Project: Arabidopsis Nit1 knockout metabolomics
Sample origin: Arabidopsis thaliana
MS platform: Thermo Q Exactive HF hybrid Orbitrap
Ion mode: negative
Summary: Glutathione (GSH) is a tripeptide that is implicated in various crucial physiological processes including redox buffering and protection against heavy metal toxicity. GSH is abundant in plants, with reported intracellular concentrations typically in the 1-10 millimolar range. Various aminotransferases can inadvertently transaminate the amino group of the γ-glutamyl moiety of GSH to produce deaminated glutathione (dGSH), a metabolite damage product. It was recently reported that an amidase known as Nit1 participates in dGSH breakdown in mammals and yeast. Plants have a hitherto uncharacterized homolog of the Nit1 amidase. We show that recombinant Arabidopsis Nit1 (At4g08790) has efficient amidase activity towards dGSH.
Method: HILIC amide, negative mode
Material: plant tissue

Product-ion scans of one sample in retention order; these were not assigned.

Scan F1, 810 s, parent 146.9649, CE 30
61.987, 100

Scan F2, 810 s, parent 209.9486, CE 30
61.987, 100
209.949, 74

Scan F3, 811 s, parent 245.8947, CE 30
61.987, 100
199.901, 39
245.895, 34

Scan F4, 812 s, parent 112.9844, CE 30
58.748, 61
68.995, 100
71.278, 62
101.185, 60

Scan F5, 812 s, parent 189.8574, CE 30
61.987, 17
143.864, 100
161.875, 44
189.857, 14

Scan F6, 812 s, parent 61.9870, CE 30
61.987, 100

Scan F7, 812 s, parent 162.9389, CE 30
61.987, 100

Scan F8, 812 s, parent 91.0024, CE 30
61.827, 100
71.710, 77
88.802, 95

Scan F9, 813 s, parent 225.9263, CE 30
61.987, 100
225.926, 59

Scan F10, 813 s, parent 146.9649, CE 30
61.987, 100

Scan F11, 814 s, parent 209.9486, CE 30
61.987, 100
209.949, 78

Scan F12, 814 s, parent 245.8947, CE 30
61.987, 100
199.901, 39
245.895, 38

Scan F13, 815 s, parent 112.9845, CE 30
50.895, 73
50.944, 76
51.896, 68
52.017, 84
56.021, 86
61.061, 72
61.988, 77
62.967, 81
68.994, 100
74.087, 69
81.906, 80
82.903, 79
83.984, 86
84.980, 90
85.030, 86
85.036, 86
85.978, 91
86.017, 90
90.108, 77
95.857, 84
98.133, 82
106.980, 85
108.930, 79
110.117, 91
111.067, 74

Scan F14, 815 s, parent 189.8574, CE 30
61.987, 17
143.864, 100
161.875, 50
189.858, 15

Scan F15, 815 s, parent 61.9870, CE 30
61.987, 100

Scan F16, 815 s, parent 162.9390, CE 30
61.987, 100

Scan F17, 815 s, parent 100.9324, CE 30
59.012, 44
73.028, 43
100.932, 100

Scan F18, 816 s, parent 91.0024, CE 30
52.450, 100
53.446, 95
53.829, 95
67.685, 99

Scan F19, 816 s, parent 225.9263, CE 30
61.987, 100
225.926, 61

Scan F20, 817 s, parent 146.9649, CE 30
61.987, 100

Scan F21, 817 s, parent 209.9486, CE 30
61.987, 100
209.949, 79

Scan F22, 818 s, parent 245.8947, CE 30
61.987, 100
199.901, 42
245.895, 40

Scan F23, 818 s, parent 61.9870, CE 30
61.987, 100

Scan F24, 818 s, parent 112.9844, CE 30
51.115, 89
56.230, 84
60.361, 83
68.995, 99
77.602, 100

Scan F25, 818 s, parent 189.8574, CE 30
61.987, 18
143.864, 100
161.875, 53
189.858, 12

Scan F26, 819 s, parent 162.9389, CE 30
61.987, 100

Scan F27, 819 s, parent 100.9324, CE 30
59.013, 45
73.028, 45
94.111, 9
100.933, 100

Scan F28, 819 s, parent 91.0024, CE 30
50.656, 93
51.630, 85
58.146, 100

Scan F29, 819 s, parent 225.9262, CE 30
61.987, 100
225.926, 66

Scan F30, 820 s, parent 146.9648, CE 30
61.987, 100

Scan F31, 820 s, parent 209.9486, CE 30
61.987, 100
209.949, 70

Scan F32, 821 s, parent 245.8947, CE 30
61.987, 100
199.901, 41
245.895, 45

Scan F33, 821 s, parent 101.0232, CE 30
59.012, 41
67.947, 18
73.028, 100
101.023, 36

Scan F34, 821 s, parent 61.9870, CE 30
61.987, 100

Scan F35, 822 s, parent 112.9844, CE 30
52.218, 55
57.171, 52
60.529, 61
61.927, 55
65.121, 52
68.305, 64
68.995, 100
75.186, 50
77.913, 52
94.612, 64

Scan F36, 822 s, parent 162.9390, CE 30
61.987, 100

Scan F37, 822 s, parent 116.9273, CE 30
73.028, 6
99.925, 17
116.927, 100

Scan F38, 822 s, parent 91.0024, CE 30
72.431, 95
72.760, 87
76.232, 91
78.501, 100

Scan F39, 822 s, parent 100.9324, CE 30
59.013, 39
73.028, 49
78.918, 9
100.932, 100

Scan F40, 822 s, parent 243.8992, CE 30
61.987, 100
197.906, 45
243.899, 43
